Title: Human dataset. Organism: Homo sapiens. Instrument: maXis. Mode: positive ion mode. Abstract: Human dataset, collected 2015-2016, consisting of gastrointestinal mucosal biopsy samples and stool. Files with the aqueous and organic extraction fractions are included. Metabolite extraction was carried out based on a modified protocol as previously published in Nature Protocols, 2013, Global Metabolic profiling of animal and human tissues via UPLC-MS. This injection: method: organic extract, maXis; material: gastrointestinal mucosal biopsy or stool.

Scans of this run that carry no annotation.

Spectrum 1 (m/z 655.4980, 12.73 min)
107.0852  10
134.0347  10
274.1635  11
317.2128  14
339.2350  10
339.2906  9
361.2930  11
373.2342  13
446.3657  9
450.4022  10
543.4785  10
653.5397  10
653.6135  11
655.4979  100

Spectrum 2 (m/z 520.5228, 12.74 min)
92.0435  11
195.1341  9
250.2619  9
252.2686  12
264.2758  100
265.2779  19
266.3097  9
272.1545  10
277.1122  12
282.2911  12
313.2834  9
326.2211  9
392.3042  10
517.3475  14

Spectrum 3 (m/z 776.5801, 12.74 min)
95.0873  11
131.0905  9
145.1060  8
161.1364  8
184.0775  16
185.0819  9
294.3229  16
307.3088  16
308.3112  10
385.2842  100
386.2878  27
392.3007  17
393.3127  11
635.5545  11

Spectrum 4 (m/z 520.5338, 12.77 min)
252.2794  18
253.2826  3
264.2808  100
265.2842  27
266.2881  4
282.2931  13

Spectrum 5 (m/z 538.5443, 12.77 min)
252.2805  11
264.2816  100
265.2846  18
282.2929  14

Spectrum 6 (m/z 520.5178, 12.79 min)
252.2720  14
264.2724  100
265.2751  21
282.2834  17

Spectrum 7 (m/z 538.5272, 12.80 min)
252.2725  11
264.2736  100
265.2761  18
282.2834  13

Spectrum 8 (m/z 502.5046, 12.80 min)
95.0859  10
109.1090  14
129.0541  12
176.1575  13
189.1690  13
237.1400  14
264.1050  11
264.2727  100
265.2752  37
292.1208  11
361.2985  11
376.1611  17
395.3998  12
499.4004  16

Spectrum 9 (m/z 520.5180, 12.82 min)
252.2733  12
264.2726  100
265.2758  21
282.2831  17
283.2856  3

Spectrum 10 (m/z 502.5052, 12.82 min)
185.0741  9
205.1191  8
207.1310  9
217.1125  12
264.2730  100
265.2805  16
291.2449  12
299.2027  10
316.0050  11
359.2122  9
379.3098  9
416.2977  8
499.3894  9
500.3716  10

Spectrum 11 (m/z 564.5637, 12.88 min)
250.2666  12
251.2694  6
262.2664  100
263.2707  19
264.2810  18
280.2785  14
281.2804  4
282.2968  4
546.5533  7

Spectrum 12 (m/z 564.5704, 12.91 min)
236.2566  4
237.2579  5
250.2693  9
251.2725  6
252.2820  6
262.2691  100
263.2729  17
264.2841  44
265.2886  11
280.2811  16
281.2839  5
282.2964  8
529.5540  4
546.5588  7

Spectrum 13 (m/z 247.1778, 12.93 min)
56.9568  13
107.0602  9
123.9252  10
124.0924  100
137.0409  9
147.1115  12
148.0928  50
149.0955  10
152.9843  10
163.1191  10
165.1209  18
171.0972  13
181.1872  11
190.1073  9

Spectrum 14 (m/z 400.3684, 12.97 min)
123.1168  8
150.1041  9
172.1362  8
225.8419  9
247.9413  9
249.9068  9
273.1557  9
339.2780  8
345.3683  9
359.2962  10
365.2665  8
386.3585  9
396.9601  11
400.3681  100

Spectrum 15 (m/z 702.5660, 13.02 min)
109.1029  13
127.1101  9
135.1304  8
141.1318  8
149.1366  11
176.1206  9
219.1387  11
279.2764  15
339.2988  100
340.3036  19
364.2664  12
561.5526  10
673.3079  9
702.5708  9

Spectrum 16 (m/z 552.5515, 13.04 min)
236.2442  5
238.2603  4
250.2603  15
252.2765  12
264.2767  100
265.2802  26
268.2750  4
271.2959  3
278.2927  8
282.2880  21

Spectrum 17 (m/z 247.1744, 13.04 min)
107.0635  14
124.0903  100
125.0945  8
126.0971  8
142.1635  11
143.1012  11
148.0917  25
149.1012  11
162.0801  8
165.1200  13
186.0682  7
188.1291  7
189.1147  8
200.1227  8

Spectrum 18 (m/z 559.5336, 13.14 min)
93.0746  5
129.0586  6
158.9687  5
184.8934  5
201.1619  6
235.1189  6
239.2456  6
273.0976  5
314.0840  6
389.2488  7
488.2665  5
502.3609  6
526.4705  5
559.5342  100

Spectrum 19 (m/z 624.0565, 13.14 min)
393.9825  5
456.0011  3
478.0049  6
540.0231  14
558.0335  5
622.0496  100

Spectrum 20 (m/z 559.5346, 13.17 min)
158.9701  5
159.9691  5
238.1003  7
253.1044  6
281.1419  5
288.3434  6
323.1781  6
389.0844  6
415.7456  5
415.9361  6
417.3806  6
417.6771  5
556.5955  6
559.5334  100

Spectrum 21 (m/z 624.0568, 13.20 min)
393.9841  4
456.0021  5
476.0135  3
478.0061  6
540.0240  17
558.0327  4
622.0507  100
624.0580  3

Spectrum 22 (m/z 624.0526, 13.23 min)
393.9829  3
413.9911  3
476.0103  3
478.0070  7
540.0251  13
558.0371  4
622.0522  100

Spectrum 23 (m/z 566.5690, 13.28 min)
208.2121  3
224.2440  4
236.2450  34
237.2511  9
252.2801  11
254.2584  9
254.2896  3
264.1722  3
264.2782  100
265.2810  26
266.2867  3
282.2880  15
548.5577  5
549.5594  3

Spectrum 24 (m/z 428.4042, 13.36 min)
83.1054  6
165.1018  5
174.1020  6
174.1545  5
187.0661  5
188.1470  6
195.1085  5
272.2133  6
308.2166  5
310.3000  6
320.2458  6
391.0891  6
426.4310  5
428.4053  100

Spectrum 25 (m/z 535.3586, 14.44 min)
151.1021  18
318.8072  14
326.1750  12
337.8265  13
344.2469  13
363.7988  13
367.1543  13
367.1924  11
405.1904  12
453.8454  12
532.4464  12
533.4193  12
533.5233  12
535.3571  100

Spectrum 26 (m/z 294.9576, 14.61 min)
115.9704  100
117.9675  86
119.9709  33
135.9771  15
141.0135  17
147.1043  15
158.9730  34
182.0797  15
213.9534  14
222.1150  13
227.1897  15
229.9743  15
247.9862  13
252.1768  15

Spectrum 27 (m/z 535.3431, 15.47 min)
158.9732  25
254.2928  13
301.2310  16
304.1671  13
315.1785  18
333.0087  15
368.2121  12
395.2464  14
417.9591  15
431.1183  13
493.3551  12
533.3412  12
533.4973  14
535.3446  100

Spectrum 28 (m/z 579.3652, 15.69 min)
146.9185  9
170.9724  9
174.9167  9
175.0429  10
187.0069  8
225.0505  10
243.0133  9
248.1688  9
327.2584  11
343.2325  10
399.1291  9
493.2447  13
536.9737  10
579.3665  100

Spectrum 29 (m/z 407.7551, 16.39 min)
163.0159  100
166.0618  47
181.0276  45
184.0739  42
185.0131  44
243.0704  37
256.0021  59
277.1008  40
335.1684  86
336.1786  37
337.1822  53
353.1761  36
354.1916  58
355.1910  83

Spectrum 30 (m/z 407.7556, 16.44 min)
124.9991  46
146.9902  26
163.0147  100
165.0330  27
181.0280  34
184.0750  44
240.1014  27
256.0022  35
335.1648  64
337.1833  85
353.1799  60
354.1979  44
355.1933  71
356.1949  38
